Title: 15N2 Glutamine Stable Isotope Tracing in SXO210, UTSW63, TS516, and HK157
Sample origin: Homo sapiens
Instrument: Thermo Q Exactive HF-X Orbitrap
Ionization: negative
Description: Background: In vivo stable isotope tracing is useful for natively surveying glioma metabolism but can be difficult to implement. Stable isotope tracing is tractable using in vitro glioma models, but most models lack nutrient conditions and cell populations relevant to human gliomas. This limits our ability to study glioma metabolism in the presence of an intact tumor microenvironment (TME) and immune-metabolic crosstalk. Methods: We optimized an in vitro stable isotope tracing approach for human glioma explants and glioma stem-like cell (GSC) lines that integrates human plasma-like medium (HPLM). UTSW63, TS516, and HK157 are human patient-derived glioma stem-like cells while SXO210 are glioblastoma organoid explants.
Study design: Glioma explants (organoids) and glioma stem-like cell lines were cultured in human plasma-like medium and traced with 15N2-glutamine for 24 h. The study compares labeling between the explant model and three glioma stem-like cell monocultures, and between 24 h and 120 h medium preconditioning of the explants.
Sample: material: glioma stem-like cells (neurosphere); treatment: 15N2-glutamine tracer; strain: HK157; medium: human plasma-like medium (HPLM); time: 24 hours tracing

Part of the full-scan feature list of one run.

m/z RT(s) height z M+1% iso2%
142.973 464 1.9e5 - - -
96.987 464 1.4e5 - - -
195.976 464 1.4e5 - - -
87.972 464 1.4e5 - - -
439.875 464 1.1e5 - - -
278.938 464 9.3e4 - - -
174.953 464 9.1e4 - - -
384.986 464 9.1e4 - - -
484.879 464 8.8e4 - - -
328.925 464 7.9e4 - - -
278.928 464 7.6e4 - - -
433.896 464 5.8e4 - - -
117.019 465 4.0e5 - - -
94.990 465 3.3e5 - - -
75.009 465 3.1e5 - - -
112.999 465 2.7e5 - - -
260.917 465 2.5e5 - - -
335.902 465 1.8e5 - - -
224.858 465 1.6e5 - - -
315.904 465 1.1e5 - - -
385.111 465 9.9e4 - - -
234.921 465 9.0e4 - - -
248.054 465 7.5e4 - - -
157.025 465 6.9e4 - - -
362.895 465 6.3e4 - - -
176.056 465 6.2e4 - - -
129.031 465 5.8e4 - - -
215.050 465 4.2e4 - - -
130.957 466 6.8e5 - - -
232.924 466 6.5e5 - - -
283.029 466 6.3e5 - - -
254.938 466 5.7e5 - - -
346.891 466 5.5e5 - - -
209.934 466 5.2e5 1 10 -
286.912 466 5.1e5 - - -
309.095 466 4.6e5 1 17 -
234.931 466 3.7e5 - - -
125.006 466 3.2e5 - - -
302.928 466 2.5e5 - - -
343.994 466 2.4e5 - - -
133.988 466 2.1e5 - - -
137.940 466 2.0e5 - - -
131.035 466 1.6e5 - - -
125.004 466 1.5e5 - - -
381.905 466 1.4e5 - - -
231.018 466 1.3e5 - - -
212.928 466 1.3e5 - - -
96.015 466 1.2e5 - - -
272.088 466 9.9e4 - - -
384.829 466 9.7e4 - - -
293.176 466 9.5e4 - - -
360.010 466 9.5e4 - - -
142.051 466 9.2e4 - - -
292.891 466 8.4e4 - - -
126.031 466 8.2e4 - - -
320.006 466 6.8e4 - - -
77.590 466 3.9e4 - - -
249.022 467 7.5e5 - - -
197.940 467 6.7e5 - - -
182.035 467 5.3e5 - - -
174.964 467 4.5e5 - - -
181.038 467 3.7e5 - - -
183.032 467 2.9e5 - - -
224.856 467 2.5e5 - - -
285.989 467 2.4e5 - - -
176.961 467 2.4e5 - - -
199.937 467 2.3e5 - - -
261.072 467 2.1e5 - - -
333.915 467 2.0e5 - - -
321.965 467 1.8e5 - - -
379.136 467 1.7e5 - - -
159.984 467 1.7e5 - - -
92.911 467 1.7e5 - - -
241.921 467 1.6e5 - - -
143.010 467 1.6e5 - - -
168.948 467 1.5e5 - - -
434.892 467 1.5e5 - - -
184.032 467 1.4e5 - - -
315.041 467 1.3e5 - - -
255.898 467 1.3e5 - - -
183.035 467 1.1e5 - - -
94.908 467 1.0e5 - - -
127.029 467 9.3e4 - - -
576.030 467 8.3e4 - - -
89.026 467 8.0e4 - - -
300.891 467 8.0e4 - - -
171.031 467 7.8e4 - - -
129.038 467 7.2e4 - - -
81.953 467 6.3e4 - - -
212.075 467 6.0e4 - - -
479.117 467 6.0e4 - - -
85.042 467 5.9e4 - - -
391.147 467 5.8e4 - - -
136.891 467 5.7e4 - - -
162.982 467 4.6e4 - - -
132.954 469 6.2e5 - - -
323.037 469 3.8e5 - - -
405.092 469 3.6e5 - - -
173.082 469 3.3e5 - - -
102.019 469 2.6e5 - - -
318.051 469 2.5e5 - - -
328.962 469 1.5e5 - - -
351.976 469 1.4e5 - - -
418.000 469 1.4e5 - - -
239.924 469 1.3e5 - - -
315.854 469 1.3e5 - - -
173.056 469 1.2e5 - - -
389.786 469 1.1e5 - - -
313.857 469 1.1e5 - - -
378.097 469 1.1e5 - - -
327.181 469 1.0e5 - - -
402.895 469 9.0e4 - - -
297.883 469 8.3e4 - - -
299.880 469 7.9e4 - - -
309.171 469 6.8e4 - - -
371.815 469 6.5e4 - - -
106.981 469 6.4e4 - - -
460.854 469 5.6e4 - - -
157.050 469 5.4e4 - - -
139.015 469 5.2e4 - - -
293.055 470 2.0e5 - - -
134.894 470 1.9e5 - - -
294.052 470 1.9e5 - - -
292.058 470 1.3e5 - - -
373.812 470 1.2e5 - - -
168.985 470 1.1e5 - - -
170.997 470 9.8e4 - - -
219.033 470 8.3e4 - - -
144.030 470 7.3e4 - - -
241.217 470 4.7e4 - - -
195.051 471 4.2e5 - - -
181.038 471 2.2e5 - - -
542.047 471 1.7e5 1 40 -
185.029 471 1.2e5 - - -
168.031 471 6.9e4 - - -
140.071 471 4.7e4 - - -
260.979 471 3.6e4 - - -
121.029 472 7.2e5 - - -
129.032 472 7.0e5 - - -
341.109 472 1.2e5 - - -
218.994 472 1.0e5 - - -
148.063 472 8.9e4 - - -
327.119 472 8.2e4 - - -
282.778 472 6.7e4 - - -
109.019 472 6.4e4 - - -
263.973 472 6.2e4 - - -
230.032 472 5.9e4 - - -
203.020 473 6.6e5 - - -
206.014 473 2.5e5 - - -
541.050 473 2.2e5 - - -
119.947 473 2.0e5 - - -
220.988 473 1.9e5 - - -
662.102 473 1.9e5 1 21 -
219.991 473 1.6e5 - - -
262.973 473 8.5e4 - - -
222.985 473 8.2e4 - - -
261.976 473 6.1e4 - - -
252.038 473 5.8e4 - - -
126.032 473 5.8e4 - - -
209.030 473 5.6e4 - - -
221.988 473 5.5e4 - - -
320.024 473 5.4e4 - - -
105.019 473 4.1e4 - - -
275.054 473 4.0e4 - - -
137.024 473 3.9e4 - - -
264.970 473 3.8e4 - - -
315.107 474 4.0e5 - - -
316.104 474 3.7e5 1 9 -
314.110 474 2.3e5 - - -
205.017 474 1.8e5 - - -
156.001 474 1.8e5 - - -
317.101 474 1.6e5 - - -
156.998 474 1.2e5 - - -
232.033 474 1.1e5 - - -
313.113 474 9.2e4 - - -
145.065 474 8.7e4 - - -
326.122 474 8.2e4 - - -
230.039 474 7.3e4 - - -
119.037 474 6.4e4 - - -
202.037 474 6.2e4 - - -
165.040 474 5.9e4 - - -
121.944 474 5.8e4 - - -
124.040 474 5.5e4 - - -
184.014 474 5.2e4 - - -
325.125 474 4.7e4 - - -
113.061 474 4.1e4 - - -
142.929 474 3.9e4 - - -
272.032 474 3.5e4 - - -
129.032 475 2.9e5 - - -
169.038 475 2.2e5 - - -
168.041 475 1.8e5 - - -
168.949 475 1.5e5 - - -
167.044 475 1.3e5 - - -
229.059 475 1.2e5 - - -
384.833 475 8.6e4 - - -
228.062 475 7.8e4 - - -
231.036 475 7.7e4 - - -
227.065 475 6.4e4 - - -
239.077 475 5.0e4 - - -
146.966 475 5.0e4 - - -
119.010 475 4.9e4 - - -
103.040 475 4.3e4 - - -
165.014 475 4.0e4 - - -
348.038 475 3.6e4 - - -
384.959 477 1.2e5 - - -
227.201 477 5.7e4 - - -
157.006 477 4.0e4 - - -
301.091 478 1.2e5 - - -
300.094 478 8.6e4 - - -
156.005 478 7.9e4 - - -
299.097 478 7.4e4 - - -
74.962 478 5.9e4 - - -
114.019 479 3.6e5 - - -
131.074 479 8.6e4 - - -
233.924 479 6.1e4 - - -
115.016 479 5.4e4 - - -
204.970 479 5.2e4 - - -
210.986 479 4.7e4 - - -
318.876 479 4.4e4 - - -
174.992 479 4.3e4 - - -
113.035 480 6.3e5 - - -
285.081 480 3.0e5 - - -
191.002 480 1.9e5 - - -
153.028 480 1.7e5 - - -
216.023 480 1.2e5 - - -
305.011 480 1.0e5 - - -
116.928 480 9.0e4 - - -
316.879 480 8.3e4 - - -
204.978 480 7.0e4 - - -
238.911 480 5.4e4 - - -
154.966 480 5.0e4 - - -
196.983 480 4.4e4 - - -
156.965 480 4.4e4 - - -
80.917 480 4.0e4 - - -
213.049 481 1.7e5 - - -
243.029 481 1.6e5 - - -
190.002 481 1.1e5 - - -
311.109 481 1.0e5 - - -
262.955 481 9.7e4 - - -
114.032 481 8.8e4 - - -
246.981 481 8.0e4 - - -
286.079 481 7.2e4 - - -
251.005 481 6.6e4 - - -
235.031 481 6.3e4 - - -
87.020 481 4.2e4 - - -
302.947 481 3.9e4 - - -
220.944 482 1.2e5 - - -
242.052 482 1.2e5 - - -
181.009 482 1.1e5 - - -
170.012 482 7.1e4 - - -
384.985 482 7.0e4 - - -
247.990 482 5.9e4 - - -
254.961 482 5.7e4 - - -
222.936 482 5.4e4 - - -
155.947 482 4.7e4 - - -
440.883 482 4.4e4 - - -
94.963 482 4.1e4 - - -
156.944 482 4.0e4 - - -
236.918 482 3.9e4 - - -
268.901 482 3.8e4 - - -
335.902 482 3.8e4 - - -
73.018 482 3.6e4 - - -
154.947 484 5.5e5 - - -
231.018 484 4.6e5 - - -
232.924 484 4.5e5 - - -
286.912 484 2.5e5 - - -
173.957 484 2.2e5 - - -
235.953 484 2.2e5 - - -
232.979 484 2.0e5 - - -
174.954 484 1.5e5 - - -
75.022 484 1.4e5 - - -
288.909 484 1.1e5 - - -
71.014 484 1.1e5 - - -
211.931 484 1.1e5 - - -
156.028 484 1.0e5 - - -
131.048 484 8.0e4 - - -
384.959 484 7.5e4 - - -
220.887 484 4.9e4 - - -
210.939 484 4.5e4 - - -
292.891 484 4.4e4 - - -
180.952 484 4.3e4 - - -
234.921 484 4.0e4 - - -
145.999 484 4.0e4 - - -
204.913 484 3.8e4 - - -
93.034 484 3.7e4 - - -
119.031 484 3.6e4 - - -
128.010 485 2.3e5 - - -
76.970 485 2.1e5 - - -
340.924 485 7.8e4 - - -
189.077 485 6.9e4 - - -
138.019 485 5.2e4 - - -
287.911 485 4.3e4 - - -
223.020 485 3.7e4 - - -
280.957 485 3.7e4 - - -
182.032 486 9.6e4 - - -
204.988 486 8.8e4 - - -
275.054 486 7.5e4 - - -
444.042 486 3.7e4 - - -
180.944 486 3.6e4 - - -
203.067 487 4.1e5 - - -
218.035 487 1.8e5 - - -
305.974 487 1.5e5 - - -
178.972 487 1.5e5 - - -
220.032 487 6.4e4 - - -
114.936 487 5.5e4 - - -
313.931 487 4.9e4 - - -
231.098 487 4.5e4 - - -
154.026 488 4.9e5 - - -
284.098 488 3.1e5 - - -
122.985 488 2.7e5 - - -
278.000 488 2.2e5 - - -
244.059 488 1.9e5 - - -
95.980 488 1.0e5 - - -
104.055 488 9.9e4 - - -
410.050 488 9.8e4 - - -
305.045 488 9.0e4 - - -
346.055 488 8.7e4 - - -
388.014 488 8.1e4 - - -
95.976 488 8.0e4 - - -
96.977 488 7.8e4 - - -
511.124 488 6.8e4 - - -
130.051 488 6.7e4 - - -
159.077 488 5.8e4 - - -
292.084 488 5.3e4 - - -
138.982 488 5.1e4 - - -
246.020 488 4.8e4 - - -
241.012 488 4.7e4 - - -
527.098 488 4.0e4 - - -
182.058 489 3.2e5 - - -
104.037 489 2.6e5 - - -
105.032 489 2.6e5 - - -
345.029 489 2.3e5 1 24 -
231.059 489 2.1e5 - - -
288.066 489 1.8e5 - - -
254.078 489 1.8e5 - - -
72.009 489 1.6e5 - - -
161.994 489 1.6e5 - - -
386.017 489 1.1e5 - - -
104.016 489 9.8e4 - - -
228.099 489 9.1e4 - - -
401.991 489 9.1e4 - - -
210.088 489 8.4e4 - - -
76.520 489 7.8e4 - - -
635.142 489 7.2e4 - - -
223.994 489 6.1e4 - - -
163.991 489 6.0e4 - - -
381.988 489 5.7e4 - - -
549.080 489 5.4e4 - - -
657.124 489 5.3e4 - - -
177.034 489 5.0e4 - - -
664.118 489 4.9e4 - - -
367.011 489 4.6e4 - - -
76.521 489 4.3e4 - - -
287.101 489 4.3e4 - - -
329.055 491 4.2e5 - - -
366.014 491 2.7e5 - - -
273.086 491 2.5e5 - - -
245.078 491 2.3e5 - - -
350.040 491 2.3e5 - - -
186.038 491 1.5e5 - - -
224.856 491 1.1e5 - - -
285.986 491 1.1e5 - - -
143.046 491 8.8e4 - - -
351.037 491 7.1e4 - - -
296.051 491 7.0e4 - - -
170.997 491 6.9e4 - - -
160.007 491 6.9e4 - - -
673.098 491 5.4e4 - - -
156.993 491 3.7e4 - - -
239.059 491 3.6e4 - - -
208.020 491 3.6e4 - - -
306.085 492 1.3e5 - - -
387.996 492 4.9e4 - - -
246.075 492 4.6e4 - - -
142.996 492 4.0e4 - - -
284.990 492 3.8e4 - - -
174.088 493 6.5e5 - - -
131.082 493 5.5e5 - - -
213.005 493 4.4e5 1 10 -
181.015 493 1.8e5 - - -
176.010 493 8.9e4 - - -
299.025 493 5.5e4 - - -
196.070 493 5.3e4 - - -
158.989 493 5.0e4 - - -
135.045 493 4.9e4 - - -
695.080 493 4.2e4 - - -
101.079 493 3.9e4 - - -
146.079 494 7.5e5 - - -
513.067 494 1.0e5 - - -
536.046 494 9.0e4 - - -
230.045 494 8.3e4 - - -
159.066 494 8.3e4 - - -
343.123 494 6.0e4 - - -
99.045 494 3.6e4 - - -
497.093 495 1.6e5 - - -
535.049 495 1.5e5 - - -
102.037 495 1.1e5 - - -
321.037 495 1.1e5 - - -
153.998 495 9.2e4 - - -
551.023 495 8.9e4 - - -
